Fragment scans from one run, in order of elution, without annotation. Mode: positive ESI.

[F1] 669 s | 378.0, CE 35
m/z 309.9|100.

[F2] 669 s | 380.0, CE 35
m/z 310.1|2  311.4|21  312.0|100.

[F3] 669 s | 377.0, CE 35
m/z 308.0|29  309.0|100.

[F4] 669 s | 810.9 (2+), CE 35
m/z 456.1|3  666.0|15  671.2|2  679.8|30  680.4|30  722.3|7  723.0|8  727.6|4  736.5|100  737.4|8  787.8|14  788.6|11  793.1|6  793.9|3  802.0|3  994.4|5  1065.5|7  1066.4|3  1164.5|23  1165.5|8  1221.5|7  1222.5|4.

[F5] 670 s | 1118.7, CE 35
m/z 609.6|55  971.9|100.

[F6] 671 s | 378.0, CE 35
m/z 309.3|10  310.0|100.

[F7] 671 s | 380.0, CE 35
m/z 311.9|100.

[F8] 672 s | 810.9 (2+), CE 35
m/z 308.1|5  538.2|5  666.0|24  680.0|83  681.0|5  722.3|12  723.0|14  727.9|11  736.3|100  737.0|86  787.8|22  788.6|13  793.1|13  794.0|5  801.5|7  994.4|7  1065.4|12  1066.4|6  1164.5|31  1165.5|16  1221.5|9  1222.5|6.

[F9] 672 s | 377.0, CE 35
m/z 307.9|31  309.0|100.

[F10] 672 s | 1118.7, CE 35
m/z 623.3|100  1078.3|69  1090.3|42.

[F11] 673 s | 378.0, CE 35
m/z 309.9|100.

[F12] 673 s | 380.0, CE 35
m/z 310.0|5  311.1|24  312.0|100.

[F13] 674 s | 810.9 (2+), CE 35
m/z 666.0|12  680.0|53  680.9|5  722.3|8  723.1|4  727.7|4  736.5|100  737.4|9  787.8|10  788.4|10  792.8|4  793.5|7  801.7|4  994.4|4  1065.4|7  1066.6|3  1164.5|17  1165.6|8  1221.5|6  1222.5|5.

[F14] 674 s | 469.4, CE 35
m/z 250.8|10  257.9|11  308.0|11  340.1|10  347.1|11  350.9|100  352.1|15  364.9|10  378.9|10  383.4|10  384.1|17  386.1|26  397.2|15  406.0|20  406.9|20  409.1|13  423.0|43  424.7|20  431.2|12  448.9|10  451.0|41  452.3|14.

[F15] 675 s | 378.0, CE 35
m/z 309.9|100.

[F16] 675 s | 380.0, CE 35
m/z 310.0|9  311.1|36  312.0|100.

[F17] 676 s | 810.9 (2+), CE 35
m/z 308.2|3  456.2|2  665.8|10  666.4|7  680.0|49  722.3|8  723.1|6  727.7|3  736.5|100  737.5|8  787.8|10  788.5|9  793.2|8  793.9|3  801.6|5  994.4|3  1065.5|8  1066.6|3  1164.5|15  1165.6|8  1221.6|8  1222.7|4.

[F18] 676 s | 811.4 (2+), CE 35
m/z 665.8|9  666.6|9  680.1|58  681.0|11  722.7|17  723.6|3  727.6|6  728.5|4  736.6|100  737.4|23  787.7|7  788.5|13  793.2|7  794.1|5  801.6|7  1065.4|5  1066.4|5  1164.5|15  1165.6|14  1166.6|4  1221.5|7  1222.5|4.

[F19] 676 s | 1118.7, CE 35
m/z 775.9|100  816.4|47.

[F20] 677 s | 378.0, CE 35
m/z 309.9|100.

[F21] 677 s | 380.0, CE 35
m/z 310.0|4  311.2|22  312.0|100.

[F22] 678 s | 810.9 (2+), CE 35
m/z 665.7|8  666.4|5  680.0|45  680.9|6  722.3|9  723.1|4  727.5|4  736.6|100  737.5|7  788.0|15  788.8|4  793.1|7  794.0|2  801.6|4  994.5|3  1065.6|5  1066.5|3  1164.5|16  1165.5|8  1166.5|2  1221.5|7  1222.5|3.

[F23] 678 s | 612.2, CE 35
m/z 195.0|13  196.2|10  365.4|5  366.2|9  367.1|9  368.1|8  369.2|10  370.4|8  397.2|38  398.2|51  399.2|74  400.3|20  437.2|10  438.2|13  448.2|15  449.2|56  450.2|100  451.3|11  579.3|38  580.3|8  593.2|3  594.4|4.

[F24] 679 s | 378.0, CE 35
m/z 309.9|100.

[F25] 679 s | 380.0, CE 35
m/z 311.9|100.

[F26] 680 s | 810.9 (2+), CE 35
m/z 456.2|3  538.2|2  665.8|8  666.4|6  680.0|50  680.9|4  722.6|15  727.5|5  736.6|100  787.8|10  788.5|11  793.2|8  794.0|3  801.6|3  994.4|4  1065.5|6  1066.5|3  1164.5|18  1165.5|7  1221.5|6  1222.6|4.

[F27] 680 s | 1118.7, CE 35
m/z 682.1|62  794.7|39  1028.0|100  1091.6|43.

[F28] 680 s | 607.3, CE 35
m/z 363.2|9  395.1|100  396.1|8  575.2|3.

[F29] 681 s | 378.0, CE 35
m/z 310.0|100.

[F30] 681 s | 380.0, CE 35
m/z 310.0|7  311.2|36  312.0|100.

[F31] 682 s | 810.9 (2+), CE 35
m/z 308.1|3  666.0|15  671.2|2  679.8|33  680.4|26  722.6|15  727.6|6  736.5|100  737.4|8  787.8|11  788.4|10  793.0|8  793.9|3  801.6|3  994.4|4  1065.5|9  1066.5|4  1164.5|20  1165.5|12  1221.6|7  1222.6|4  1358.7|2.

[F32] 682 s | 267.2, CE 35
m/z 95.2|10  99.2|12  124.2|14  125.2|14  150.2|14  166.0|18  167.0|11  169.2|10  199.1|11  204.1|18  211.0|11  221.2|28  223.2|22  225.2|16  226.1|38  237.8|10  239.0|27  240.1|26  247.2|36  249.1|100  250.1|83  251.1|13.

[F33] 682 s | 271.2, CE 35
m/z 130.3|5  138.3|7  157.3|10  171.4|7  177.1|5  181.0|10  207.6|7  211.1|9  224.9|55  227.3|9  230.0|13  235.2|19  239.0|12  241.2|6  243.1|10  244.3|8  247.6|13  251.4|6  252.4|8  253.1|100  254.0|66  262.3|15.

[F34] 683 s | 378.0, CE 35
m/z 309.9|100.

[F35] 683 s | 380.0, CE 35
m/z 311.9|100.

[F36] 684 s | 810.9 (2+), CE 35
m/z 308.2|2  456.2|2  666.0|14  679.8|34  680.4|26  722.5|12  727.5|5  728.4|3  736.5|100  737.5|6  787.7|11  788.5|9  792.7|3  793.5|8  801.6|4  994.4|4  1065.4|7  1066.5|4  1164.5|17  1165.5|10  1221.5|8  1222.6|4.

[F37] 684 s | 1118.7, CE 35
m/z 444.4|100  575.7|43  939.4|65.

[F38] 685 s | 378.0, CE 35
m/z 309.9|100.

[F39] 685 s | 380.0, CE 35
m/z 310.1|2  311.2|13  312.0|100.

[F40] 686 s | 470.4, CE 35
m/z 207.0|35  251.1|24  252.0|32  274.1|79  338.0|27  339.1|29  340.1|21  352.1|83  355.3|45  362.0|56  377.0|34  384.6|69  399.0|44  407.0|95  411.0|22  423.9|100  425.1|36  432.0|39  433.9|47  440.9|21  441.8|34  451.7|26.

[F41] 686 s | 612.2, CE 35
m/z 195.3|11  196.1|12  197.2|4  366.2|8  367.3|9  369.1|4  370.2|10  397.2|31  398.3|65  399.3|82  400.2|14  436.3|6  437.2|10  438.2|9  448.2|16  449.2|51  450.2|100  451.2|13  579.2|37  580.3|6  593.3|4  594.2|6.

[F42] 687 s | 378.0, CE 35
m/z 309.9|100.

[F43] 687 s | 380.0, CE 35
m/z 311.9|100.

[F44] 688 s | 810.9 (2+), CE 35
m/z 308.2|3  456.2|3  666.0|25  679.9|60  680.5|30  722.5|18  727.3|5  728.0|6  736.3|100  736.9|72  788.1|28  788.9|5  793.3|18  802.0|6  994.4|5  1065.4|12  1066.5|6  1164.5|28  1165.5|15  1166.5|3  1221.5|11  1222.6|7.

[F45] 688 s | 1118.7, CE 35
m/z 556.7|100  991.7|57.

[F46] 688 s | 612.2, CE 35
m/z 195.1|11  196.2|9  237.3|7  337.2|6  366.2|7  367.2|12  368.1|7  369.1|6  370.3|12  397.3|40  398.2|63  399.2|95  400.2|13  437.1|14  438.2|13  448.2|16  449.2|75  450.1|100  451.2|14  579.2|31  593.2|6  594.0|8.

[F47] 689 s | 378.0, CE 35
m/z 309.9|100.

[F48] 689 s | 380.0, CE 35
m/z 311.9|100.

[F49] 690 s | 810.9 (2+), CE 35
m/z 308.2|5  456.2|4  665.9|24  679.7|50  680.4|59  722.6|31  727.6|11  728.6|4  736.2|100  736.9|96  780.3|4  788.0|42  793.1|15  794.0|8  801.6|7  994.4|9  1065.4|15  1066.5|8  1164.5|31  1165.5|20  1221.5|16  1222.5|10.

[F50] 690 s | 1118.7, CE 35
m/z 949.6|44  1057.9|100.

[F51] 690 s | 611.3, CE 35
m/z 195.1|14  196.2|6  236.2|7  237.2|4  365.2|7  366.2|14  367.3|3  368.2|7  369.2|9  397.2|44  398.2|100  399.2|23  436.1|8  437.1|13  438.2|3  448.2|42  449.2|91  450.3|21  578.1|33  579.2|10  592.1|4  593.1|5.

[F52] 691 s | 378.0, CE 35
m/z 309.9|100.

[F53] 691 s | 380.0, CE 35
m/z 310.1|7  311.1|24  312.0|100.

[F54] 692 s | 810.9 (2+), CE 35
m/z 308.1|2  456.1|2  665.8|8  666.5|7  680.0|45  680.9|4  722.5|14  727.5|3  728.1|3  736.6|100  788.1|17  793.3|5  794.0|4  801.6|5  994.5|4  1065.4|8  1066.5|3  1164.5|16  1165.5|9  1221.6|5  1222.7|4.

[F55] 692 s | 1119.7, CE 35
m/z 665.3|16  878.4|100.

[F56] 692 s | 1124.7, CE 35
m/z 995.5|6  1038.5|4  1062.8|2  1066.5|100  1096.6|4  1105.9|3  1106.6|22.

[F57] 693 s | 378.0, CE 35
m/z 310.0|100.

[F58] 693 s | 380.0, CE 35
m/z 310.1|4  311.2|21  312.0|100.

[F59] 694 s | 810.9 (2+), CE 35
m/z 308.3|5  666.0|22  671.6|4  679.8|61  680.4|40  722.6|23  727.6|8  736.3|100  736.9|75  780.4|4  787.8|19  788.5|16  792.8|6  793.5|10  801.6|9  994.4|8  1065.4|13  1066.5|7  1164.5|30  1165.5|16  1221.5|14  1222.6|8.

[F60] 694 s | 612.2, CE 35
m/z 195.2|9  196.2|8  237.2|6  238.2|6  366.2|13  367.3|12  369.2|9  370.1|8  397.2|35  398.3|84  399.2|82  436.4|8  437.4|11  438.2|15  448.5|21  449.2|53  450.2|100  451.3|16  579.2|39  580.3|16  593.2|9  594.2|7.

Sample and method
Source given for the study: Arabidopsis thaliana
Instrument: LTQ-FT (Thermo Fisher Scientific)
Sample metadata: organism: Arabidopsis thaliana; isolate: KDRI2022_SE20_AT0001; tissue: leaf; genotype: wild-type
Study: Arabidopsis thaliana leaf metabolite analysis for a software test
